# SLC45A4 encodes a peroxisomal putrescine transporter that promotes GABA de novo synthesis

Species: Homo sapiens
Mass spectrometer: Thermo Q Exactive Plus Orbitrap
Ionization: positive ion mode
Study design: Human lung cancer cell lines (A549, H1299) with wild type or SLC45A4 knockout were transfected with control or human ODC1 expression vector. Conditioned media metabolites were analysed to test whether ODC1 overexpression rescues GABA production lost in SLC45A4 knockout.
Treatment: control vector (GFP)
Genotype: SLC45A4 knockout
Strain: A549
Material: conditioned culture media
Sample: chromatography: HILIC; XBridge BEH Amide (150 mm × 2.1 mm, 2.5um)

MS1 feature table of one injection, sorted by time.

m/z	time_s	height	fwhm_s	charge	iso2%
335.181	883	4.4e4	98	-	-
130.123	886	4.0e4	8	-	-
259.115	888	4.2e4	49	-	-
227.175	888	4.0e4	14	-	-
224.186	888	4.5e4	141	-	-
503.330	890	4.0e4	6	-	-
178.123	890	1.7e5	146	-	-
184.889	894	6.0e4	119	-	-
154.123	894	4.2e4	57	-	-
153.103	899	4.0e4	7	-	-
182.139	900	4.5e4	99	-	-
206.078	900	4.0e4	22	-	-
354.264	900	4.0e4	69	-	-
226.165	901	3.9e4	29	-	-
214.984	902	5.1e4	123	-	-
183.077	903	4.0e4	7	-	-
429.275	903	3.9e4	5	-	-
197.968	903	5.6e4	128	-	-
503.330	903	4.5e4	7	-	-
207.123	904	3.8e4	20	-	-
203.934	904	4.8e4	104	-	-
584.356	904	4.0e4	9	-	-
222.170	905	3.8e4	4	-	-
302.196	907	3.9e4	25	-	-
178.986	907	3.8e4	45	-	-
226.165	912	4.2e4	5	-	-
181.134	915	4.1e4	27	-	-
225.110	918	3.9e4	16	-	-
233.100	920	5.3e4	90	-	-
650.396	921	4.2e4	24	-	-
189.073	921	2.0e5	348	-	-
168.946	921	4.6e4	82	-	-
252.189	921	4.5e4	130	-	-
220.044	921	4.3e4	40	-	-
197.090	921	7.5e4	130	-	-
205.033	921	4.7e4	83	-	-
105.043	921	3.9e4	28	-	-
104.993	922	1.7e5	263	-	-
177.038	922	5.4e4	98	-	-
128.107	922	3.9e4	28	-	-
